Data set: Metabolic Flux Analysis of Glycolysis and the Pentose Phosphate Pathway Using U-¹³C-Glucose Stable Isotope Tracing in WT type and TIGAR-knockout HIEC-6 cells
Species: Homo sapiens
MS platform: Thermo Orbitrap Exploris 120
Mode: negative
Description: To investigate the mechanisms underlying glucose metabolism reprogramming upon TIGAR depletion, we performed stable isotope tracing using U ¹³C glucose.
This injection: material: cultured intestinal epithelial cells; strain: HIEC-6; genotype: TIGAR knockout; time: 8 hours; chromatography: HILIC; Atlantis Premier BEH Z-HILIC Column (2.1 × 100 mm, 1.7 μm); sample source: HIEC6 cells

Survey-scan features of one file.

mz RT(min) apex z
183.0120 0.39 1.8e5 -
748.5285 0.39 1.2e6 1
722.5127 0.39 8.8e5 1
201.0710 0.39 8.6e5 1
768.5184 0.39 7.2e5 1
73.0295 0.39 5.7e5 -
432.1925 0.39 5.5e5 -
789.5271 0.39 5.5e5 -
774.5449 0.39 5.1e5 1
431.1948 0.39 4.5e5 -
862.5599 0.39 4.4e5 1
411.2389 0.39 4.1e5 -
158.0611 0.39 3.9e5 -
388.2527 0.39 2.9e5 -
312.2543 0.39 2.8e5 -
799.5604 0.39 2.5e5 -
763.5111 0.39 2.4e5 -
187.0976 0.39 2.3e5 -
736.4934 0.39 1.9e5 -
255.5089 0.39 1.9e5 -
788.5447 0.40 1.5e6 1
357.1496 0.40 7.1e5 1
766.5391 0.40 6.6e5 1
804.5763 0.40 6.6e5 1
830.5916 0.40 6.0e5 1
149.0608 0.40 5.7e5 -
277.1445 0.40 5.6e5 -
353.2098 0.40 5.6e5 -
299.2017 0.40 4.9e5 -
748.5494 0.40 3.5e5 1
298.1296 0.40 3.3e5 -
824.5809 0.40 3.0e5 -
505.2080 0.40 2.0e5 -
247.1704 0.40 2.0e5 -
171.1390 0.40 1.6e6 -
764.5231 0.40 9.7e5 1
152.0353 0.40 8.6e5 -
722.5341 0.40 8.4e5 1
251.2016 0.40 8.3e5 -
165.0408 0.40 8.3e5 -
239.2017 0.40 7.8e5 1
299.0265 0.40 5.7e5 -
582.2837 0.40 3.1e5 -
100.9336 0.40 2.9e5 -
607.1372 0.40 2.1e5 -
434.2370 0.40 2.0e5 -
848.5816 0.40 1.9e5 -
788.5232 0.41 1.3e6 -
299.2592 0.41 1.2e6 -
772.5273 0.41 8.3e5 1
556.2680 0.41 7.3e5 -
762.5076 0.41 7.1e5 -
580.2681 0.41 5.3e5 -
720.4972 0.41 5.1e5 1
714.5080 0.41 4.2e5 -
149.0096 0.41 4.0e5 -
786.5288 0.41 3.3e5 -
736.5132 0.41 3.0e5 -
718.5025 0.41 1.9e5 -
225.1860 0.41 1.3e6 1
690.4503 0.41 1.2e6 -
762.5292 0.41 8.4e5 1
764.5446 0.41 6.6e5 1
249.1861 0.41 5.4e5 -
283.1105 0.41 5.2e5 -
776.5438 0.41 3.5e5 -
697.3915 0.41 3.3e5 -
692.4665 0.41 3.0e5 -
238.0721 0.41 2.3e5 -
309.2049 0.41 2.2e5 -
340.2316 0.41 2.1e5 -
237.1860 0.42 5.8e5 -
223.1704 0.42 4.5e5 -
742.5393 0.42 3.8e5 1
433.3325 0.42 2.6e5 -
534.2840 0.42 1.9e5 -
793.5706 0.42 6.5e5 -
664.4348 0.42 4.7e5 1
295.2280 0.42 3.8e5 -
101.0608 0.42 3.1e5 -
150.0019 0.42 2.9e5 -
269.2122 0.43 1.8e6 1
135.0452 0.43 1.8e6 -
195.1390 0.43 1.4e6 1
239.1289 0.43 7.3e5 1
114.9341 0.43 5.9e5 -
151.0401 0.43 4.6e5 -
144.0455 0.43 4.4e5 -
207.1390 0.43 3.4e5 -
445.1867 0.43 3.3e5 -
300.2625 0.43 2.9e5 -
273.1859 0.43 2.3e5 -
281.1735 0.43 2.1e5 -
255.1968 0.43 2.1e5 -
343.2278 0.43 1.9e5 -
277.1809 0.43 1.8e5 -
168.9894 0.43 1.2e6 -
185.1546 0.43 9.5e5 -
235.1704 0.43 4.5e5 -
708.4458 0.43 4.1e5 1
197.0204 0.43 3.7e5 -
248.9733 0.43 3.6e5 -
314.2160 0.43 3.4e5 -
349.1444 0.43 3.1e5 -
285.2435 0.43 2.3e5 -
273.1709 0.43 2.2e5 -
211.1703 0.43 8.8e5 -
734.4611 0.43 3.0e5 -
224.0565 0.43 2.8e5 -
319.2279 0.43 1.9e5 -
121.0295 0.44 1.3e6 -
271.2279 0.44 1.5e6 1
311.2228 0.44 3.0e5 -
225.0720 0.45 4.3e5 -
631.3447 0.45 3.0e5 -
656.3575 0.45 1.9e5 -
761.5817 0.45 1.0e6 1
680.4143 0.45 1.8e5 -
277.1446 0.46 5.9e5 1
369.0564 0.46 4.6e5 -
241.1809 0.46 2.0e5 -
197.1547 0.46 8.6e5 1
608.3569 0.46 4.1e5 1
84.9906 0.46 3.9e5 -
654.3412 0.46 3.0e5 1
734.5536 0.46 2.3e5 1
230.9969 0.47 7.0e5 -
759.5657 0.47 6.4e5 1
183.0047 0.47 1.8e6 -
353.0489 0.47 1.2e6 1
630.3413 0.47 8.6e5 -
241.0731 0.47 7.2e5 1
273.1272 0.48 8.2e5 2
309.1704 0.48 3.1e5 -
201.0227 0.48 3.1e5 -
582.3416 0.48 2.6e5 -
313.2385 0.48 2.5e5 1
163.8403 0.48 2.3e5 -
253.1234 0.48 2.1e5 -
165.8373 0.48 1.8e5 -
733.5502 0.48 5.5e5 -
295.1339 0.48 3.1e5 1
236.0963 0.48 2.4e5 -
183.1390 0.48 5.5e5 1
236.1054 0.49 1.1e6 1
221.1547 0.49 5.8e5 1
556.3052 0.49 4.9e5 -
227.1653 0.49 2.2e5 -
141.0169 0.50 9.3e5 1
225.0076 0.50 4.9e5 -
472.2188 0.50 2.6e5 -
99.0087 0.50 2.5e5 -
168.9893 0.50 8.9e5 -
239.1263 0.50 2.9e5 -
98.9491 0.50 2.3e5 -
414.2133 0.51 1.1e6 1
628.1984 0.51 7.8e5 1
654.2153 0.51 2.5e5 -
530.2896 0.51 2.4e5 -
160.9355 0.51 1.7e6 -
834.5294 0.51 6.2e5 1
652.1985 0.51 5.0e5 1
315.2541 0.51 2.6e5 1
836.5449 0.51 2.6e5 1
507.2922 0.51 2.6e5 -
169.1234 0.51 2.3e5 -
161.9357 0.51 2.2e5 -
213.1496 0.52 4.4e5 1
610.2763 0.52 2.7e5 -
810.5294 0.52 2.0e5 -
888.5581 0.52 1.8e5 -
883.5342 0.52 1.5e6 -
168.9893 0.52 1.0e6 -
172.0404 0.52 3.6e5 -
143.1077 0.52 1.4e6 -
506.2888 0.52 9.2e5 -
269.1395 0.52 5.6e5 1
530.2789 0.52 3.8e5 1
583.3600 0.52 2.4e5 -
608.3936 0.52 1.9e5 1
270.2075 0.53 2.5e5 -
225.1496 0.53 2.5e5 -
285.2071 0.53 2.1e5 -
907.5342 0.53 1.8e5 -
526.2576 0.54 1.8e6 1
885.5501 0.54 1.5e6 1
141.0169 0.54 8.7e5 -
884.5377 0.54 8.0e5 -
289.1657 0.54 2.6e5 -
226.0179 0.54 2.4e5 -
664.3814 0.54 2.3e5 -
201.1496 0.54 2.1e5 -
273.1343 0.54 2.1e5 -
786.5290 0.54 2.0e5 1
557.3204 0.54 1.8e5 -
640.2925 0.54 1.8e5 1
329.2334 0.54 1.2e6 1
297.1344 0.54 8.7e5 1
508.3409 0.54 7.7e5 1
480.2732 0.54 7.6e5 1
